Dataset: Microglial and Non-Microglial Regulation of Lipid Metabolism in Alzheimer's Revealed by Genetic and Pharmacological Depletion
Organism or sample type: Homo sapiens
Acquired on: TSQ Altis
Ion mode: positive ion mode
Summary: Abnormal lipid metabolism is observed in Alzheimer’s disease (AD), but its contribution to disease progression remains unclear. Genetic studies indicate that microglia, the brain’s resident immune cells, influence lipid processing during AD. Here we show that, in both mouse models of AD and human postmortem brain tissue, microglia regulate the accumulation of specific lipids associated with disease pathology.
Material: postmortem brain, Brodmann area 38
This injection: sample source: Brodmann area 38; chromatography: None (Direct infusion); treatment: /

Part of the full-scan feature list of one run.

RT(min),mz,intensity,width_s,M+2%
0.11,590.0,1.5e6,14,-
0.11,598.9,1.5e6,12,-
0.13,587.6,2.2e6,11,-
0.13,591.2,1.8e6,10,-
0.13,574.6,1.5e6,11,-
0.15,579.4,1.6e6,10,-
0.15,576.6,1.5e6,10,-
0.15,573.0,1.5e6,9,-
0.15,559.0,1.1e6,9,-
0.16,585.6,1.7e6,6,-
0.16,500.0,1.8e5,10,-
0.17,594.5,2.1e6,8,-
0.19,584.8,1.6e6,27,-
0.20,572.5,1.3e6,10,-
0.20,570.7,1.1e6,6,-
0.23,477.2,1.1e6,3,-
0.23,476.2,9.4e5,3,-
0.23,352.1,5.9e5,4,-
0.24,576.3,2.5e6,11,-
0.24,435.2,2.2e6,3,-
0.24,588.1,1.4e6,14,-
0.24,592.1,1.3e6,29,-
0.24,516.3,1.1e6,3,-
0.24,202.1,1.0e6,3,-
0.24,561.1,1.0e6,6,-
0.24,480.2,7.6e5,3,-
0.25,291.1,3.5e6,4,-
0.25,423.2,2.2e6,3,-
0.25,584.3,1.8e6,14,-
0.25,510.3,9.6e5,3,-
0.25,558.2,7.4e5,16,-
0.25,422.2,7.4e5,3,-
0.25,514.8,2.0e5,5,-
0.27,449.2,2.8e6,4,-
0.27,590.6,1.8e6,21,-
0.27,552.3,1.6e6,13,-
0.27,403.2,1.2e6,5,-
0.27,488.3,7.1e5,13,-
0.28,579.7,1.2e6,23,-
0.28,494.3,1.1e6,8,-
